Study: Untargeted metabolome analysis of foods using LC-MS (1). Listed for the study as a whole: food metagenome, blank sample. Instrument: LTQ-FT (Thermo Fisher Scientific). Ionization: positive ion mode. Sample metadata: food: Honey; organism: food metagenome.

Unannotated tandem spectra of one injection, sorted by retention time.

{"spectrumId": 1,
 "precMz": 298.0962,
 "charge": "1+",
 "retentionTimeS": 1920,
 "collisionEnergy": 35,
 "mz": [135.967, 162.945, 288.969, 144.905, 207.966, 279.978],
 "y": [100, 11, 8, 4, 3, 3]}

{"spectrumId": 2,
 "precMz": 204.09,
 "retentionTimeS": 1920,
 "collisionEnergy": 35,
 "mz": [167.909, 113.944, 186.008, 137.977, 126.016, 155.901, 95.963, 143.980, 149.875, 96.991],
 "y": [100, 63, 38, 28, 28, 23, 19, 12, 11, 4]}

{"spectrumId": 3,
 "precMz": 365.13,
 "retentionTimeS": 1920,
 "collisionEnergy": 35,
 "mz": [347.215, 329.182, 247.119, 229.059, 271.164, 292.259],
 "y": [100, 22, 16, 5, 4, 3]}

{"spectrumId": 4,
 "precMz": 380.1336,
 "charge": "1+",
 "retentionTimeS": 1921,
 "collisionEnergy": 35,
 "mz": [362.098, 236.109, 290.180, 302.249],
 "y": [100, 17, 7, 3]}

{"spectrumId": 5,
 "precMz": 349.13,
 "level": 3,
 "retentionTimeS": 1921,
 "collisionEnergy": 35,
 "mz": [331.145, 229.200, 332.172, 271.134, 276.191, 202.046, 313.253, 247.162, 258.250],
 "y": [100, 84, 55, 27, 16, 7, 5, 5, 3]}

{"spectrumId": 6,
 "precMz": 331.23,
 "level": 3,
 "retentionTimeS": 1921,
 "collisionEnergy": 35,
 "mz": [271.141, 253.210, 313.237, 301.227, 285.251, 241.200, 295.306, 254.176, 257.866, 283.277, 215.252, 202.229],
 "y": [100, 19, 18, 17, 8, 7, 7, 6, 6, 6, 5, 5]}

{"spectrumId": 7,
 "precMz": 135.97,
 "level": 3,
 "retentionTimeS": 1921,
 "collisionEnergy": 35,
 "mz": [136.043],
 "y": [100]}

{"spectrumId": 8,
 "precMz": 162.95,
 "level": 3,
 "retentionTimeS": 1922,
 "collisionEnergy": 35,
 "mz": [144.964],
 "y": [100]}

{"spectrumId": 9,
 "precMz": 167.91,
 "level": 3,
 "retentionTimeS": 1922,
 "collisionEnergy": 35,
 "mz": [109.930, 125.994, 150.075, 138.059, 126.999, 79.995, 81.708],
 "y": [100, 73, 71, 64, 42, 7, 4]}

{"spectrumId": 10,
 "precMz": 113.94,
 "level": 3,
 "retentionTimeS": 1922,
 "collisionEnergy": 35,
 "mz": [95.945],
 "y": [100]}

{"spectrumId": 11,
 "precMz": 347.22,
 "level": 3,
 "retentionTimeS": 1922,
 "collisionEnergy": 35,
 "mz": [329.217, 311.205, 274.093, 215.178, 283.142, 330.254, 301.203, 229.162, 172.083, 245.141, 270.142, 188.002, 256.156],
 "y": [100, 14, 13, 10, 9, 8, 8, 6, 5, 4, 3, 3, 3]}

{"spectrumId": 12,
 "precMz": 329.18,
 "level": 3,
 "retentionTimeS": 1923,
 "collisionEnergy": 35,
 "mz": [283.061, 215.175, 311.223, 229.269, 301.073, 269.255, 293.277, 256.135, 285.315, 281.067, 241.209, 214.013, 240.181, 257.117, 145.089, 254.194, 210.161, 228.246, 172.348, 266.368, 217.405, 255.408],
 "y": [100, 76, 71, 47, 36, 34, 25, 24, 22, 18, 17, 13, 12, 10, 9, 9, 9, 8, 7, 6, 6, 5]}

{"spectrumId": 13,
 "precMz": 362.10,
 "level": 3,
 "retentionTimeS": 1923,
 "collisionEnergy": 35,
 "mz": [236.038, 301.959, 320.286, 268.091, 274.194, 333.888, 262.827, 344.274, 262.197, 318.691, 287.195, 241.037, 184.134, 276.087, 260.216, 207.738, 288.201, 175.909, 289.040, 326.165, 204.019, 334.513],
 "y": [100, 60, 52, 29, 28, 19, 19, 18, 13, 13, 13, 11, 11, 11, 8, 6, 6, 5, 5, 4, 4, 4]}

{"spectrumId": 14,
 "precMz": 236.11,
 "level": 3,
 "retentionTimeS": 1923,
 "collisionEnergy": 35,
 "mz": [175.935, 120.015, 163.893],
 "y": [100, 9, 9]}

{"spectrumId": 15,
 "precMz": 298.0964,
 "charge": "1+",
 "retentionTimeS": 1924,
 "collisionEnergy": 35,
 "mz": [136.035, 162.955, 289.064, 144.980],
 "y": [100, 12, 9, 4]}

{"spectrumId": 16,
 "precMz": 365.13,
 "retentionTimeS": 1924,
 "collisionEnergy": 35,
 "mz": [347.147, 329.128, 247.165, 245.238, 229.155],
 "y": [100, 18, 14, 4, 4]}

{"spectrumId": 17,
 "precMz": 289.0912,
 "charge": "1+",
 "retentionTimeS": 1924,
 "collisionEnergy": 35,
 "mz": [271.053, 126.998, 280.141, 253.093, 211.041, 223.100, 162.834, 144.968, 241.158, 181.062, 98.959, 168.970, 242.954, 225.167, 192.952, 244.183, 179.210, 151.009, 235.133, 228.036, 136.948, 157.100],
 "y": [100, 44, 24, 22, 17, 15, 12, 12, 10, 9, 9, 8, 8, 8, 7, 6, 6, 6, 5, 5, 4, 4]}

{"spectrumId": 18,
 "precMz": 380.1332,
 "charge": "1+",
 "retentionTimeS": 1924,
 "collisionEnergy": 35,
 "mz": [362.126, 236.149, 290.154, 282.176],
 "y": [100, 13, 6, 4]}

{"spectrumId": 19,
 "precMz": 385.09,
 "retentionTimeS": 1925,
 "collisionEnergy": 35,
 "mz": [367.050, 325.053, 294.839, 277.029, 349.037, 258.954, 306.972, 331.094, 318.930, 376.000, 265.078],
 "y": [100, 61, 55, 41, 31, 9, 8, 6, 5, 4, 4]}

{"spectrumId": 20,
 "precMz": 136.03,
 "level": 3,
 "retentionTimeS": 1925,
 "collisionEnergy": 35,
 "mz": [135.963],
 "y": [100]}

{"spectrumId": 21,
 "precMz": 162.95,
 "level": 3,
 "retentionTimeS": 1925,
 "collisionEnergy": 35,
 "mz": [144.907, 96.979, 61.080],
 "y": [100, 9, 3]}

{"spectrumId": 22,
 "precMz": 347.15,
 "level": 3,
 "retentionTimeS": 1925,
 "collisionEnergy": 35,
 "mz": [329.189, 330.196, 311.241, 215.173, 274.112, 283.222, 301.200, 270.253, 229.141, 228.440, 230.155, 256.140, 188.140, 260.113, 285.166],
 "y": [100, 20, 15, 15, 12, 8, 8, 7, 6, 4, 4, 4, 3, 3, 3]}

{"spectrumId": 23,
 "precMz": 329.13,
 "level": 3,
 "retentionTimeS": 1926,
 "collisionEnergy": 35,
 "mz": [283.029, 311.282, 214.981, 229.267, 270.017, 237.189, 249.451, 285.066, 214.327, 253.949, 301.071, 265.145, 210.087, 242.107, 220.463, 186.100, 183.131, 228.263, 215.988, 195.358, 299.061, 185.194],
 "y": [100, 83, 53, 28, 21, 19, 19, 19, 18, 18, 14, 11, 11, 10, 10, 9, 8, 7, 6, 6, 6, 6]}

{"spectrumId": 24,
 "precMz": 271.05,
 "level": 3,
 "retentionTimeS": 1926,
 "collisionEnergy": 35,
 "mz": [253.151, 126.885, 175.055, 192.872, 235.268, 181.069, 243.138, 262.067, 98.879, 210.933, 172.946, 201.070],
 "y": [100, 60, 27, 24, 17, 17, 17, 9, 8, 7, 7, 6]}

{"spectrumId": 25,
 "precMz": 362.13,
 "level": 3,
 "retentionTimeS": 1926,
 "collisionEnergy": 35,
 "mz": [236.189, 320.296, 262.201, 302.172, 334.224, 344.243, 274.187, 256.149, 316.113, 284.210, 292.229, 268.210, 246.149, 319.237, 288.007, 202.224, 272.055, 290.273, 291.066, 326.121, 300.336, 306.116],
 "y": [100, 73, 47, 42, 34, 25, 18, 16, 16, 15, 14, 13, 11, 11, 10, 7, 7, 7, 6, 5, 5, 5]}

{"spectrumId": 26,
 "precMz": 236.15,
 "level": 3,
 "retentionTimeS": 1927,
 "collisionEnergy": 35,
 "mz": [176.057, 148.307, 164.249, 146.319, 119.946, 121.822],
 "y": [100, 75, 51, 27, 18, 11]}

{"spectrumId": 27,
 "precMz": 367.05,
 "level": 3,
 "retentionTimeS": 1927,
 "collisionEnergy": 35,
 "mz": [349.145, 331.146, 307.108, 337.239, 300.433, 283.197, 276.937, 291.478, 339.322, 255.193, 313.040],
 "y": [100, 18, 10, 8, 7, 5, 5, 5, 4, 4, 3]}

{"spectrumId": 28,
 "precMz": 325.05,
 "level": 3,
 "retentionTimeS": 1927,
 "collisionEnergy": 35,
 "mz": [265.042, 307.019, 234.294, 289.337, 235.182, 306.275],
 "y": [100, 92, 32, 10, 10, 9]}

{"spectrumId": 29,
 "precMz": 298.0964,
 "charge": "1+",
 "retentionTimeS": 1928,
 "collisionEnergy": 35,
 "mz": [135.951, 162.897, 289.082, 279.975, 145.000],
 "y": [100, 9, 9, 6, 3]}

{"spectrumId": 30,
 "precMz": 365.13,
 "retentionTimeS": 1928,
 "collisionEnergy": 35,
 "mz": [347.143, 329.234, 247.106, 292.185, 229.105, 245.237, 274.295],
 "y": [100, 13, 13, 4, 3, 3, 3]}
